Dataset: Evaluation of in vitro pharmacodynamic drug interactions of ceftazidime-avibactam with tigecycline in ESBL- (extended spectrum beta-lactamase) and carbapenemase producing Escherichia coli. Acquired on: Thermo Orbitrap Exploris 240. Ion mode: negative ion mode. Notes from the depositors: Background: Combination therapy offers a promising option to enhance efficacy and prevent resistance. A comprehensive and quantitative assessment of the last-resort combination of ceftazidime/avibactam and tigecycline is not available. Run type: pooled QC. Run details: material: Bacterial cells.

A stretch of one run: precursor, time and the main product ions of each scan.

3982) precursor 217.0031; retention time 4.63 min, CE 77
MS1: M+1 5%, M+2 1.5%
59.0139 100
83.3099 6
90.4347 8
99.8315 7
113.3660 6
131.4106 7
174.9922 29
207.3513 8
217.0027 12

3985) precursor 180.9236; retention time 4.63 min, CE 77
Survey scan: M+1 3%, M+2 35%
82.0976 18
83.0252 100
105.0338 17
180.9243 22

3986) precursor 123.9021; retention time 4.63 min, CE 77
55.2187 6
58.5728 6
60.0179 6
87.2894 6
123.9022 100

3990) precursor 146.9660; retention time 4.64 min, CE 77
45.9935 5
61.9884 100

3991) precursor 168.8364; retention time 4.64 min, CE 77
47.5456 16
51.5785 15
72.0093 25
152.0618 26
168.8365 100

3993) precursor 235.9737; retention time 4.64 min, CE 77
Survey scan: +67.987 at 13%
54.0191 14
59.0140 100
66.0110 14
131.0368 14
176.9622 16

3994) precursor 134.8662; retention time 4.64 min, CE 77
52.9333 2
99.9261 3
134.8654 100

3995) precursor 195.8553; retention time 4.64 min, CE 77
48.3490 13
52.5149 12
58.7254 12
60.0021 12
61.9883 100
175.2675 11

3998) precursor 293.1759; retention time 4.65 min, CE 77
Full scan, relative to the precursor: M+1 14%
71.0140 5
192.1154 7
220.1469 46
221.1547 100
236.1057 66
293.1786 3

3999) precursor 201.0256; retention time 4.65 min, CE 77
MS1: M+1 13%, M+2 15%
53.9057 3
59.0139 100
157.0370 8
201.0249 4

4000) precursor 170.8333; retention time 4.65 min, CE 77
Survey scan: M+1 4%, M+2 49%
42.6636 15
50.6625 15
143.0586 17
154.0701 20
170.8334 100

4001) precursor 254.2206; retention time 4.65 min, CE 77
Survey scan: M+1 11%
248.3336 18
254.2216 100

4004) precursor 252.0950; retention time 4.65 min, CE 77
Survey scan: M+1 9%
55.9333 14
151.0287 16
153.0653 41
170.0911 100
207.9512 19

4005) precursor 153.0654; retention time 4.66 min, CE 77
52.1138 78
57.5318 79
69.9046 78
106.4310 100

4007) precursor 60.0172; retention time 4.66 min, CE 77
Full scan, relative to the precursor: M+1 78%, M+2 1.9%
60.0173 100

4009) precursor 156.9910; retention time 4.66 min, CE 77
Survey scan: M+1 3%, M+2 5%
45.1122 9
50.3602 10
55.8385 9
59.0139 100
118.1580 9
134.7322 9

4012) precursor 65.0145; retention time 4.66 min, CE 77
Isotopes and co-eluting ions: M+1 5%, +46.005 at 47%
40.1512 4
65.0146 100

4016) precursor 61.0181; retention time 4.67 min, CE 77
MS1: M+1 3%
61.0181 100

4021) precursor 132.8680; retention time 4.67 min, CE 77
49.4795 2
55.8289 2
82.5423 2
132.8680 100

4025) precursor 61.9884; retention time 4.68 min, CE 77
45.9935 7
61.9885 100

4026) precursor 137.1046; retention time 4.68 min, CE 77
46.0016 1
73.0859 1
90.0954 1
123.0884 1
137.1047 100

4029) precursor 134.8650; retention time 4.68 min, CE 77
72.8879 2
114.1425 2
134.8656 100

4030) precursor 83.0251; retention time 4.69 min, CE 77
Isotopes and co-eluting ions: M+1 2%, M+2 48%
41.0147 35
83.0252 100

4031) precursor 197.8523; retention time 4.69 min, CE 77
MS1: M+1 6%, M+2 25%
50.3870 10
58.6526 11
59.7398 9
61.9885 100
74.1643 10
78.4839 9
116.3315 11
136.6417 11

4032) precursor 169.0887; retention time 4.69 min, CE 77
43.9867 35
101.9050 42
152.0620 100
169.0885 52

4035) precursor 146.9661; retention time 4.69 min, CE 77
45.9935 4
61.9884 100

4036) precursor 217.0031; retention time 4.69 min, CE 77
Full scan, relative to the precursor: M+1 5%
59.0139 100
166.9982 5
174.9930 24
217.0035 8

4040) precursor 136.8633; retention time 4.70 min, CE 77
65.9937 5
136.8629 100

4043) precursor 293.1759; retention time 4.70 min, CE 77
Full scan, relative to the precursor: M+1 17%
60.9522 3
71.0141 7
192.1159 7
220.1470 47
221.1548 100
236.1053 69

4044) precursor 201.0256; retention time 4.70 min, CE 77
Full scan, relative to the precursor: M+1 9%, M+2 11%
59.0139 100
157.0367 8
201.0263 4
